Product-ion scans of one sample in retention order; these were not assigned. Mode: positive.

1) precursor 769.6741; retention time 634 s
very strong, over 60%: 769.675 | medium, 5 to 25%: 247.015 228.998 213.008 179.001 197.014 194.996 281.108 198.013 198.993 214.985 164.985 436.285 196.977 604.493 283.080 | weak, up to 5%: 435.279 449.292

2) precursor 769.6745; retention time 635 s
very strong, over 60%: 769.675 | medium, 5 to 25%: 213.006 229.004 197.013 194.996 179.001 198.993 196.977 231.016 180.005 247.009 233.002 767.711 | weak, up to 5%: 239.047 180.993 283.088 450.297 230.003 214.992 435.282 451.290 281.104 210.993 95.086 195.099

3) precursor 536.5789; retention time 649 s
very strong, over 60%: 536.578 | strong, 25 to 60%: 282.280 | medium, 5 to 25%: 123.041 299.316 355.065 534.596 312.325 179.070 225.048 285.009 109.103

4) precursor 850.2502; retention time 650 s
very strong, over 60%: 355.070 | strong, 25 to 60%: 356.072 359.029 371.100 429.091 | medium, 5 to 25%: 299.063 223.065 357.071 285.010 372.102 281.054 373.093 445.119 297.081 300.062 167.054 415.038 431.092 341.017 360.032 225.045 430.092 503.106 239.092 361.027 358.069 301.062 | weak, up to 5%: 446.118 286.012 448.119 149.045 147.070 226.042 267.002 91.057 303.020

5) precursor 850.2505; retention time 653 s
very strong, over 60%: 355.071 | strong, 25 to 60%: 356.071 371.102 299.063 359.029 | medium, 5 to 25%: 223.065 429.090 357.069 285.010 372.102 445.119 360.030 341.018 430.090 281.052 373.092 297.083 225.044 300.063 361.027 167.056 431.088 286.011 149.044 239.096 | weak, up to 5%: 301.061 267.000 415.036 73.047 224.065 446.120 282.052 358.069 287.009 447.117 503.107

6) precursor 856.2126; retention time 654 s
very strong, over 60%: 357.068 355.070 356.072 | strong, 25 to 60%: 856.206 299.061 361.026 373.101 371.103 358.071 431.088 223.065 | medium, 5 to 25%: 360.027 359.030 372.102 225.062 300.063 301.061 285.011 374.099 429.091 281.053 359.065 287.007 430.087 432.083 362.027 375.091 286.012 302.061 167.056 447.115 224.064 297.082 282.050 446.123 283.048

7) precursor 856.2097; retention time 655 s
very strong, over 60%: 357.068 355.071 | strong, 25 to 60%: 356.070 856.210 358.069 299.062 431.089 359.028 361.026 | medium, 5 to 25%: 373.100 371.102 225.045 301.062 372.105 300.067 429.088 360.032 223.065 287.006 343.017 239.096 374.105 430.094 285.011 281.053 341.021 432.086 362.026 445.120 376.085 447.120 224.068 297.085 375.086 283.052 266.996

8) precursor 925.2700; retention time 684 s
very strong, over 60%: 355.071 | strong, 25 to 60%: 359.028 429.091 371.104 299.063 | medium, 5 to 25%: 356.073 357.067 223.065 285.011 360.027 445.122 430.092 372.102 431.086 281.054 341.020 373.095 300.064 361.027 225.044 503.108 297.084 224.065 286.012 301.059 167.055 446.123 | weak, up to 5%: 342.016 358.069 415.037 298.078 287.010 266.997 147.065 447.120 374.096

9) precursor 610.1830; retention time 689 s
very strong, over 60%: 355.070 | strong, 25 to 60%: 356.068 285.009 239.095 299.062 | medium, 5 to 25%: 221.085 266.999 281.051 73.046 167.057 286.014 357.071 415.047 418.992 287.015 223.064 300.061 149.044 419.998 168.061 344.972 400.991 240.100 301.066 | weak, up to 5%: 293.141 358.066 147.063 305.015 123.044 241.090 420.993 222.088 295.153 221.153 75.044 326.972

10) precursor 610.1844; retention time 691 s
very strong, over 60%: 355.071 | strong, 25 to 60%: 285.010 239.096 299.064 356.072 221.087 | medium, 5 to 25%: 357.070 418.995 266.999 167.056 149.046 415.036 281.050 73.047 286.011 400.985 300.059 225.043 373.082 287.007 240.097 344.976 91.057 147.067 303.023 301.062 419.997 | weak, up to 5%: 267.999 268.981 358.066 222.085 420.992 489.058 168.056 282.051 241.095

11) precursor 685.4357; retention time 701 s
very strong, over 60%: 685.435 | weak, up to 5%: 553.340

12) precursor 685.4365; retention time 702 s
very strong, over 60%: 685.435

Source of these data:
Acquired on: maXis
This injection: run type: blank
Project: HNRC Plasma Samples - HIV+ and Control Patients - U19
